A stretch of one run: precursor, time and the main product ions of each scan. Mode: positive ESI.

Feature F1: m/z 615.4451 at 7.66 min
m/z          RA
-------------------------
615.442      999
131.087      72
318.175      71
613.330      69
613.412      68
613.441      66
133.103      62
612.440      62
243.166      58
203.114      55
233.086      54
310.177      51
139.088      50
209.141      49
318.215      48
423.363      48
347.216      47
95.071       45
415.284      45
457.315      45
317.206      44
207.104      43
280.270      43
333.247      43
459.273      43
549.330      43
129.073      42
301.200      42

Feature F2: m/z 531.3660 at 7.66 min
m/z          RA
-------------------------
531.368      999
529.348      73
529.451      62
529.406      61
492.056      57
135.118      54
139.062      53
383.474      52
468.817      52
299.154      51
194.121      48
246.086      47
294.181      47
97.064       46
217.094      44
331.213      44
240.133      43
284.792      43
485.347      43
428.501      42
443.385      42
475.363      42
498.384      42
186.140      42
361.199      42
109.067      41
160.101      41
251.134      41

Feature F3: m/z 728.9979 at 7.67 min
m/z          RA
-------------------------
729.001      999
727.497      283
726.513      103
642.423      99
664.444      85
401.235      80
725.461      78
727.368      68
725.518      66
665.447      65
642.923      64
143.092      60
429.251      59
365.138      58
402.228      57
307.157      57
403.239      55
339.201      54
175.130      52
329.240      51
659.472      51
207.107      50
663.499      50
447.286      48
388.855      47
479.294      47
602.888      46
643.928      45

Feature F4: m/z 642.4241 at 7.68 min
m/z          RA
-------------------------
642.424      999
317.170      132
640.438      38
639.454      35
347.220      30
313.268      27
345.206      24
318.172      24
573.380      24
178.129      23
319.186      22
529.327      20
494.307      19
639.623      17
254.114      17
278.143      17
315.153      16
426.318      16
477.485      16
245.123      16
371.217      16
584.396      16
305.215      15
197.119      15
503.381      15
227.131      15
157.098      15
232.131      15

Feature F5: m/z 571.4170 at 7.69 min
m/z          RA
-------------------------
571.418      999
499.214      99
569.391      86
107.955      83
147.079      75
93.069       74
275.159      72
123.076      71
195.067      71
254.232      70
291.150      67
305.172      67
405.290      66
357.170      65
481.377      64
516.041      62
177.096      61
154.960      60
193.059      60
205.082      60
317.170      60
117.078      57
260.163      57
401.174      57
231.092      56
319.190      56
379.334      56
428.270      56

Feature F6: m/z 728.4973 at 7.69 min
m/z          RA
-------------------------
728.498      999
401.226      104
725.509      96
726.542      81
726.506      80
430.264      74
330.252      69
725.582      67
423.331      56
405.182      56
726.484      55
460.381      53
197.136      52
402.230      52
476.273      51
665.442      51
429.255      51
275.127      50
309.274      47
329.237      47
463.304      47
576.890      46
149.136      45
224.112      45
613.465      45
263.113      44
311.232      44
424.320      44

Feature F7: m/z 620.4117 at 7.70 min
m/z          RA
-------------------------
620.412      999
617.444      67
618.437      54
361.200      16
415.278      14
289.178      13
327.205      12
319.228      12
397.380      12
253.116      11
602.422      11
505.349      11
585.409      11
365.147      11
535.464      11
111.120      10
132.988      10
465.297      10
449.321      10
261.129      9
367.267      9
555.399      9
604.421      9
320.199      9
337.197      9
464.295      9
603.403      9
279.239      9

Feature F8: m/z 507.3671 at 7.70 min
m/z          RA
-------------------------
507.367      999
505.347      238
313.273      126
251.128      123
181.085      99
139.074      96
195.103      96
363.185      65
117.022      64
411.273      64
486.321      63
145.101      62
267.167      60
347.258      60
458.395      60
469.355      60
301.214      59
319.229      59
313.175      58
378.200      58
67.004       56
448.348      56
225.113      55
249.109      55
464.217      55
229.150      54
452.251      54
264.153      53

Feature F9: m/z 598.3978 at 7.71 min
m/z          RA
-------------------------
598.399      999
595.428      50
596.406      35
317.176      26
319.147      20
409.340      19
596.440      17
329.239      16
321.239      15
174.121      15
135.093      14
526.702      14
301.178      14
361.229      14
591.694      13
595.523      13
522.112      13
129.997      13
227.131      12
257.122      12
437.326      12
459.354      12
203.063      12
275.165      12
438.437      12
594.407      12
302.173      12
311.248      12

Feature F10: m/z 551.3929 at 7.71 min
m/z          RA
-------------------------
551.389      999
549.378      896
211.092      251
298.343      168
341.305      140
307.194      138
239.120      128
293.174      122
271.196      120
267.126      115
549.299      115
547.016      111
297.161      107
342.328      107
82.927       103
91.059       101
111.120      101
318.359      99
187.153      97
205.196      95
249.142      93
341.211      93
123.037      91
211.206      91
415.267      89
449.305      89
128.068      87
157.011      87

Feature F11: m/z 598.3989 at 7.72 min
m/z          RA
-------------------------
598.398      999
596.413      24
595.382      21
345.201      17
595.415      17
596.883      16
261.152      15
426.347      15
483.356      14
373.217      13
409.352      13
147.123      12
145.101      12
275.159      12
391.302      12
443.109      11
145.117      11
493.336      11
158.967      11
317.179      11
482.840      11
555.368      11
317.156      11
341.218      11
281.226      10
335.115      10
595.972      10
249.165      10

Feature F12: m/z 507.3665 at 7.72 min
m/z          RA
-------------------------
507.367      999
313.278      193
505.362      122
195.098      91
197.133      78
449.376      78
337.270      76
426.039      75
468.240      73
262.147      71
167.064      67
277.156      67
273.076      66
485.330      66
146.100      64
251.156      63
283.167      63
224.139      61
255.152      61
105.071      59
257.250      59
249.146      57
504.375      56
185.148      54
310.195      52
335.253      52
446.300      51
439.954      49

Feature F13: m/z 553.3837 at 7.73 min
m/z          RA
-------------------------
553.383      999
551.392      427
550.378      23
415.277      21
341.300      21
211.094      20

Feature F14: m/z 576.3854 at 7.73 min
m/z          RA
-------------------------
576.385      999
573.409      85
573.375      77
507.363      47
574.394      45
317.171      35
508.369      23
537.359      16
395.144      13
323.278      13
156.101      12
559.411      12
569.341      11
318.184      11
428.917      11
292.194      11
164.038      11
235.141      10
295.155      10
321.275      10
364.262      10
405.331      10
424.989      10
568.454      10
320.231      10
501.345      10
163.112      10
267.115      10

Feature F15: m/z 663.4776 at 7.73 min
m/z          RA
-------------------------
663.478      999
661.463      233
211.096      190
477.361      132
151.113      127
597.399      116
660.452      116
354.235      102
195.098      99
352.215      94
191.138      83
351.177      81
211.124      77
455.374      76
249.153      75
303.152      74
647.438      74
421.250      72
203.188      71
408.241      71
116.065      70
337.237      70
409.224      70
233.087      69
599.412      69
317.175      67
279.226      65
504.381      65

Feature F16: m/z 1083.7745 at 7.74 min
m/z          RA
-------------------------
1083.775     999
551.393      66
589.400      31
1081.738     31
552.398      29
681.463      26
560.395      22
334.166      22
535.331      21
1079.804     21
407.203      20
701.497      19
654.391      17
613.406      17
1081.587     17
591.792      17
679.440      17
732.467      16
751.484      16
781.526      16
236.098      16
265.120      16
330.251      16
573.365      16
314.267      15
879.608      15
295.143      15
527.342      15

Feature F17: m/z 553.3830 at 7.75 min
m/z          RA
-------------------------
553.384      999
551.390      180
550.378      13

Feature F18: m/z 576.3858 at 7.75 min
m/z          RA
-------------------------
576.386      999
573.413      85
574.403      41
317.170      21
191.025      18
319.152      17
507.365      17
205.117      17
233.082      16
321.168      16
319.195      16
291.194      15
305.212      14
288.184      12
541.209      12
401.259      12
265.106      12
262.137      11
254.159      11
300.137      11
318.174      11
221.083      11
277.239      11
573.241      11
95.100       11
144.078      11
320.160      11
158.968      10

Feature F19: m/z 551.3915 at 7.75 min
m/z          RA
-------------------------
551.393      999
549.376      667
341.307      197
155.067      142
105.067      138
429.297      138
267.116      130
503.312      128
287.153      116
327.223      116
507.351      109
269.167      105
265.123      102
514.394      99
139.076      95
227.129      95
505.336      95
210.079      93
539.822      93
315.280      92
189.024      90
193.936      90
210.985      90
462.872      90

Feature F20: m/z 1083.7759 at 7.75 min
m/z          RA
-------------------------
1083.775     999
1081.707     23
605.439      15
573.409      14
607.408      12
691.476      12
430.929      11
551.396      11
754.414      10
1080.222     10
1082.228     10
517.665      9
350.757      9
407.243      9
1013.820     9
191.101      9
233.118      9
1081.763     9
261.149      9
673.353      9
1081.141     9
158.963      8
980.577      8
167.121      8
545.436      8
591.473      8
608.359      8
776.414      8

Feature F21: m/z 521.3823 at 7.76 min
m/z          RA
-------------------------
521.382      999
519.361      196
209.115      163
313.271      116
265.142      110
234.119      60
263.128      57
407.267      57
146.918      55
451.345      55
476.391      55
254.238      53
221.228      52
264.153      52
173.136      51
393.330      50
171.059      49
449.777      49
109.098      48
129.067      48
123.118      47
193.119      46
219.907      46
452.391      46
518.378      46
144.874      45
244.212      45
334.227      45

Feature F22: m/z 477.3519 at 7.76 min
m/z          RA
-------------------------
477.356      999
475.339      267
125.057      145
171.062      135
153.058      129
123.118      82
446.312      82
134.906      77
131.076      76
163.107      74
193.037      73
277.192      73
433.343      73
257.027      71
135.046      70
444.307      70
121.012      68
136.992      68
301.121      68
129.073      67
183.081      67
203.108      67
305.168      67
392.207      67
154.065      65
316.266      65
217.089      64
417.298      64

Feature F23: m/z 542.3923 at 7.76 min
m/z          RA
-------------------------
173.154      999
475.337      716
231.203      647
174.163      549
540.374      531
429.277      491
477.357      451
539.379      433
280.057      404
289.251      393
313.192      387
311.225      376
371.233      376
353.343      358
501.340      358
214.161      347
172.114      341
149.059      335
312.163      329
396.009      323
175.135      318
475.766      318
540.838      318
211.101      312
289.164      312
355.222      312
184.888      300
486.847      300

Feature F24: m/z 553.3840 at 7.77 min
m/z          RA
-------------------------
553.384      999
551.390      28
550.387      6

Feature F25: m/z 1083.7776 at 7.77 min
m/z          RA
-------------------------
1083.776     999
1081.761     16
226.950      15
575.384      15
588.435      13
429.290      12
430.937      12
1080.729     11
321.147      11
498.894      11
789.482      11
437.280      11
137.892      10
628.370      10
564.372      10
449.279      10
547.382      10
265.107      10
447.263      10
649.434      9
303.947      9
519.391      9
473.301      9
517.316      9
572.458      9
635.383      9
701.453      9
225.116      9

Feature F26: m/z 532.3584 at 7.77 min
m/z          RA
-------------------------
532.360      999
529.394      36
277.139      32
277.175      23
251.135      19
226.943      16
527.978      15
375.780      14
518.194      14
111.119      13
237.825      13
493.347      13
279.153      13
292.172      13
529.857      13
165.163      12
340.297      12
169.099      12
235.125      12
224.997      12
250.114      12
530.340      12
291.204      12
348.961      12
442.540      12
510.024      12

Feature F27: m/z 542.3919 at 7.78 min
m/z          RA
-------------------------
317.177      999
539.391      661
173.154      543
371.240      447
539.351      447
429.281      424
115.110      419
165.094      400
487.339      395
540.397      366
259.125      333
331.210      328
477.353      300
126.100      290
62.925       276
448.281      276
540.343      276
233.175      262
370.256      262
510.878      262
185.135      257
347.221      257
189.144      252
378.808      252
179.068      247
511.341      243
252.924      233
291.900      233

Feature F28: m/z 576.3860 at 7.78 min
m/z          RA
-------------------------
576.385      999
573.411      346
317.172      216
574.408      197
321.166      162
319.159      154
407.315      136
319.192      118
320.187      114
320.216      112
521.410      110
125.092      109
507.363      109
345.241      102
317.132      99
557.376      99
275.160      98
509.402      98
87.877       91
151.113      91
318.188      90
497.323      90
455.382      88
296.159      85
69.951       83
163.069      82
185.091      80
109.103      78

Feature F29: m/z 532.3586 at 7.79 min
m/z          RA
-------------------------
532.358      999
529.392      25
109.103      23
530.416      23
515.354      21
492.364      19
195.100      19
487.372      17
529.832      15
416.309      14
513.784      14
221.112      14
359.778      14
200.146      13
261.100      13
261.181      13
181.090      13
212.087      13
413.283      12
489.322      12
233.149      12
117.086      12
530.554      12
95.084       12
355.326      12
457.314      12
509.983      12
281.169      11

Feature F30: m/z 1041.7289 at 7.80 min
m/z          RA
-------------------------
1041.727     999
226.952      110
1038.730     57
615.420      54
1039.703     53
317.177      52
575.300      51
1038.648     50
702.475      49
236.899      45
549.346      45
1039.633     45
523.355      44
898.640      42
267.136      41
529.366      41
517.312      40
293.141      39
920.705      39
129.990      38
579.480      38
429.256      38
535.399      38
273.116      37
177.954      36
379.206      36
729.863      36
310.373      36

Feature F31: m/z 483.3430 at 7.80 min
m/z          RA
-------------------------
441.326      999
481.366      900
413.247      813
181.122      799
442.333      799
480.346      742
107.047      728
188.106      728
212.040      728
453.300      714
481.329      714
461.316      657
415.275      642
418.169      642
413.275      628
455.343      628
95.010       599
190.165      599
457.020      599
217.147      585
343.200      585
261.174      571
302.212      571
439.348      571
480.430      571
219.103      557
170.999      542
200.796      542

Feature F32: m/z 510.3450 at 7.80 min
m/z          RA
-------------------------
510.346      999
467.348      55
507.364      47
508.380      39
469.366      27
441.329      22
441.284      20
468.356      19
443.314      18
467.413      17
345.167      16
425.230      16
228.169      15
323.211      15
195.111      14
475.323      14
475.383      14
471.295      14
313.048      14
379.798      13
298.222      13
302.167      13
184.831      13
435.265      13
468.312      13
503.978      13
253.753      13
413.247      13

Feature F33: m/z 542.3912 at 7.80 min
m/z          RA
-------------------------
510.846      999
173.151      550
539.396      520
510.343      501
540.387      501
317.170      457
511.343      367
313.184      243
518.351      239
243.141      217
330.230      217
141.100      206
429.288      202
445.342      202
129.053      195
241.135      191
473.326      191
115.128      187
248.168      187
342.269      187
485.394      187
154.104      183
528.382      183
205.196      176
321.239      176
348.288      176
370.252      176
473.296      176

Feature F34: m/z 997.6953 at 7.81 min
m/z          RA
-------------------------
997.701      999
995.643      41
534.375      37
503.363      34
995.585      33
549.373      28
533.384      27
994.696      26
995.725      26
529.329      25
226.950      25
401.226      24
163.117      24
287.159      23
107.097      23
347.198      22
489.336      22
607.386      22
449.306      22
689.427      22
267.134      21
518.886      21
219.144      21
304.196      21
487.258      21
690.451      21
607.348      21
629.385      21

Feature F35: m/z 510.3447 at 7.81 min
m/z          RA
-------------------------
510.344      999
467.347      103
507.372      24
468.350      22
441.321      21
443.337      20
469.355      18
443.301      16
401.320      14
48.076       13
167.109      13
445.351      13
95.049       13
301.148      13
268.132      13
413.279      13
454.400      13
346.116      13
460.845      13
507.206      13
125.058      12
190.091      12
80.044       12
109.098      12

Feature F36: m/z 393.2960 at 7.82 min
m/z          RA
-------------------------
149.023      999
150.023      121
121.028      113
393.297      55
122.037      51
93.032       48
79.941       47
391.175      47
372.754      45
109.025      45
139.059      45
140.975      44
276.140      43
113.017      42
88.013       40
131.085      40
135.122      40

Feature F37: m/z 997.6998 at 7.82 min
m/z          RA
-------------------------
997.696      999
533.379      127
467.346      73
995.705      70
489.345      58
335.179      49
537.354      47
226.953      45
233.119      45
534.374      42
994.637      42
490.355      41
549.387      41
519.392      39
161.061      37
679.437      37
532.380      36
226.110      35
249.152      34
447.219      34
535.388      34
551.297      34
702.503      34
273.154      33
483.338      32
498.368      32
531.355      32
543.363      32

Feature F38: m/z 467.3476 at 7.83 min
m/z          RA
-------------------------
467.349      999
465.364      150
191.074      104
298.342      98
306.336      90
397.338      90
418.356      90
413.788      88
65.065       82
455.257      78
295.115      76
430.300      74
424.204      72
450.361      72
137.127      70
300.279      68
123.118      64
265.952      64
157.046      60
465.325      56
401.260      54
401.312      54
447.336      52
303.849      48
429.393      48
350.179      46
337.675      44
464.318      42

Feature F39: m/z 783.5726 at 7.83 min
m/z          RA
-------------------------
485.286      999
393.296      875
413.263      480
487.298      369
475.304      340
781.548      321
394.305      305
779.511      277
389.207      267
513.312      261
779.542      245
487.363      242
483.269      220
503.299      220
283.159      216
385.229      204
429.288      200
640.353      197
184.075      188
74.087       185
759.509      185
260.092      175
319.235      175
359.197      175
362.022      175
415.286      175
139.113      172
226.954      172

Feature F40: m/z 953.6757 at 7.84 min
m/z          RA
-------------------------
953.674      999
489.353      144
233.114      92
490.356      69
234.123      40
491.371      37
478.361      33
613.405      28
950.641      27
951.631      27
629.414      26
484.354      26
659.457      25
501.277      25
477.356      24
483.365      24
573.350      24
123.118      24
573.421      24
429.288      23
949.617      23
589.408      22
563.390      22
886.597      21
191.104      21
869.556      21
397.248      20
433.069      20

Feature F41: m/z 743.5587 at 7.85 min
m/z          RA
-------------------------
743.562      999
741.519      249
401.229      214
430.306      156
740.484      150
563.365      121
690.511      121
489.266      114
619.414      106
739.528      106
418.228      105
158.966      101
686.473      101
630.436      100
687.538      98
317.114      95
430.272      95
462.256      95
562.409      92
670.001      92
433.251      90
377.268      88
262.146      87
414.275      85
429.292      85
573.415      85
581.896      85
680.473      85

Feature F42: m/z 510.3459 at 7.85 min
m/z          RA
-------------------------
510.345      999
508.378      295
507.354      261
508.342      185
468.345      174
273.190      164
443.311      164
507.364      153
211.129      136
109.109      128
429.301      128
505.073      128
121.066      123
241.055      121
125.061      115
315.138      115
413.296      108
466.438      108
508.829      108
129.985      106
153.054      104
157.992      104
252.048      104
161.134      102
441.273      100
223.123      98
311.225      98
353.275      98

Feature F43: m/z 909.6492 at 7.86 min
m/z          RA
-------------------------
909.649      999
233.117      36
907.627      32
907.560      29
181.125      29
491.372      26
906.616      24
429.295      24
515.380      24
612.337      23
905.594      23
905.668      22
626.492      21
497.354      20
613.414      20
184.075      19
572.384      19
599.427      19
445.332      18
631.421      18
277.148      18
557.371      18
417.251      17
484.305      17
150.124      17
771.396      17
905.737      16
222.077      16

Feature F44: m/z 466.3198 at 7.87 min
m/z          RA
-------------------------
466.318      999
464.387      129
96.087       105
195.123      102
437.342      98
434.046      93
461.278      93
213.147      89
398.942      84
153.122      82
179.131      80
418.288      80
423.256      80
105.084      79
127.073      79
196.140      77
269.199      75
395.237      73
451.215      73
197.072      71
426.338      71
205.114      70
241.204      68
253.265      68
423.432      68
253.193      66
407.246      66
135.118      63

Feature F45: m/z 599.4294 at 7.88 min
m/z          RA
-------------------------
599.434      999
597.443      418
317.169      395
596.399      178
345.201      168
249.114      166
341.361      158
387.742      155
394.245      155
292.219      143
215.197      140
137.097      135
238.177      133
333.246      133
597.753      133
321.179      130
467.723      127
597.528      127
327.240      125
298.349      122
189.122      120
330.327      120
362.265      120
393.275      120
369.304      117
176.982      115
177.085      115
546.430      115

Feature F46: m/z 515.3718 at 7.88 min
m/z          RA
-------------------------
233.117      999
261.149      265
234.120      126
515.370      125
262.145      77
513.412      77
235.127      66
231.102      65
512.664      58
192.877      56
235.158      53
251.115      52
314.283      52
285.189      50
468.060      49
213.111      47
226.877      46
281.303      45
305.237      45
397.296      44
460.373      44
329.175      43
459.943      43
306.246      42
403.304      42
174.103      41
228.203      41
119.088      40

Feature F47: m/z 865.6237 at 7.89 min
m/z          RA
-------------------------
865.626      999
863.594      61
477.358      23
862.620      21
861.583      18
719.474      18
569.345      18
649.456      17
862.583      16
863.759      16
127.142      15
849.571      15
489.422      15
819.240      15
571.364      15
217.095      14
689.517      14
414.280      14
862.478      14
249.144      13
368.228      13
261.102      13
290.136      13
570.331      13
225.107      12
431.334      12
673.492      12
193.100      12

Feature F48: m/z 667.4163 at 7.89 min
m/z          RA
-------------------------
599.429      999
665.491      557
600.431      436
601.433      157
622.415      143
621.416      117
325.165      110
409.252      110
623.436      102
534.384      97
607.434      86
663.450      86
515.428      85
117.001      82
283.281      81
479.375      79
480.728      79
507.387      79
57.933       77
211.133      77
248.294      77
272.961      77
355.255      77
221.166      75
302.119      75
366.254      74
417.378      74
340.271      72

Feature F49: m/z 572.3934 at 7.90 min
m/z          RA
-------------------------
315.152      999
317.171      957
513.411      650
514.423      650
570.367      641
570.434      591
217.042      566
460.281      516
569.438      508
569.882      500
400.251      483
174.126      425
207.138      416
173.157      408
319.146      408
251.125      400
195.098      392
297.818      392
304.159      392
319.181      392
350.288      392
153.089      383
173.136      383
202.132      383
254.251      383
90.858       375
147.118      375
148.116      375

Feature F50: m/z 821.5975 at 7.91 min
m/z          RA
-------------------------
821.597      999
819.567      26
563.355      19
819.521      17
818.551      16
371.962      15
786.560      15
818.586      15
817.566      15
819.894      14
805.557      14
500.094      13
819.668      12
393.259      12
787.447      12
535.260      12
600.893      12
163.033      12
659.947      12
665.445      12
707.116      12
464.333      11
433.248      11
513.321      11
561.351      11
491.302      11
582.419      11
663.515      11

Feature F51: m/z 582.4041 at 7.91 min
m/z          RA
-------------------------
582.404      999
515.372      21
579.423      20
517.393      19
580.382      18
317.170      14
233.111      11
261.145      11
580.396      10
580.426      9
331.188      9
546.393      9
560.700      9
109.036      8
181.122      8
419.261      8
158.963      8
449.326      8
197.016      8
207.104      8
267.125      8
571.455      8
233.142      7
225.167      7
390.335      7

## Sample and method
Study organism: Homo sapiens
Mass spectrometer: maXis
Study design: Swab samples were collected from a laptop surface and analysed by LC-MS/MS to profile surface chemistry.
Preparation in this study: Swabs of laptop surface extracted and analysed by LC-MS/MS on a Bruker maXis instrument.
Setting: laptop surface
Material: laptop surface swab
Data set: laptop v3
